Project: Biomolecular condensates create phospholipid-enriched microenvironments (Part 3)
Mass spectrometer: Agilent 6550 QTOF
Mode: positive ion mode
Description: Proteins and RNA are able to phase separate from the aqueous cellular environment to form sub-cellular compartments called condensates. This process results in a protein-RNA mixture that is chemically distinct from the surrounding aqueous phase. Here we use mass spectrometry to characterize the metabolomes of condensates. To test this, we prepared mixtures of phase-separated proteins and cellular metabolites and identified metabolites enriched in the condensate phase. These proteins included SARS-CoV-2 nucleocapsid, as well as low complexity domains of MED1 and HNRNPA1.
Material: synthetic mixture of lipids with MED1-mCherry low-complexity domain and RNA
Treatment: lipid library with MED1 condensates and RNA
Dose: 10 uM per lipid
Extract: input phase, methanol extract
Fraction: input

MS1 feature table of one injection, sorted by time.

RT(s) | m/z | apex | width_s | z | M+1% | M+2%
99 | 299.221 | 9.9e3 | 10 | - | - | -
100 | 495.209 | 4.3e4 | 4 | - | - | -
100 | 513.220 | 3.7e4 | 4 | - | - | -
100 | 437.375 | 2.8e4 | 4 | - | - | -
100 | 346.011 | 1.4e4 | 27 | - | - | -
100 | 490.181 | 1.3e4 | 4 | - | - | -
100 | 281.138 | 1.3e4 | 9 | - | - | -
100 | 292.226 | 1.1e4 | 4 | - | - | -
100 | 353.197 | 1.1e4 | 11 | - | - | -
100 | 459.250 | 1.0e4 | 9 | - | - | -
101 | 320.174 | 1.8e4 | 8 | - | - | -
101 | 308.205 | 1.6e4 | 11 | - | - | -
101 | 313.163 | 1.6e4 | 8 | - | - | -
101 | 242.178 | 1.4e4 | 12 | - | - | -
101 | 402.322 | 1.3e4 | 4 | - | - | -
102 | 432.138 | 3.8e4 | 24 | - | - | -
102 | 172.098 | 2.3e4 | 19 | - | - | -
102 | 444.379 | 2.0e4 | 15 | - | - | -
102 | 115.076 | 1.8e4 | 42 | - | - | -
102 | 368.257 | 1.5e4 | 7 | - | - | -
102 | 155.107 | 1.5e4 | 26 | - | - | -
102 | 318.156 | 1.5e4 | 5 | - | - | -
103 | 224.166 | 2.5e4 | 13 | - | - | -
103 | 224.130 | 1.2e4 | 18 | - | - | -
104 | 500.381 | 4.6e4 | 5 | - | - | -
104 | 678.480 | 4.3e4 | 5 | - | - | -
104 | 772.615 | 3.7e4 | 5 | - | - | -
104 | 189.088 | 3.4e4 | 22 | - | - | -
104 | 132.067 | 2.7e4 | 22 | - | - | -
104 | 177.089 | 2.2e4 | 24 | - | - | -
104 | 247.094 | 1.6e4 | 19 | - | - | -
104 | 396.395 | 1.4e4 | 5 | - | - | -
105 | 381.105 | 2.0e4 | 14 | - | - | -
105 | 234.144 | 1.8e4 | 8 | - | - | -
105 | 409.238 | 1.5e4 | 13 | - | - | -
106 | 389.252 | 3.1e4 | 4 | - | - | -
106 | 672.526 | 2.2e4 | 5 | - | - | -
106 | 281.249 | 1.7e4 | 27 | - | - | -
106 | 902.395 | 1.6e4 | 26 | 1 | 64 | -
106 | 314.098 | 1.5e4 | 20 | - | - | -
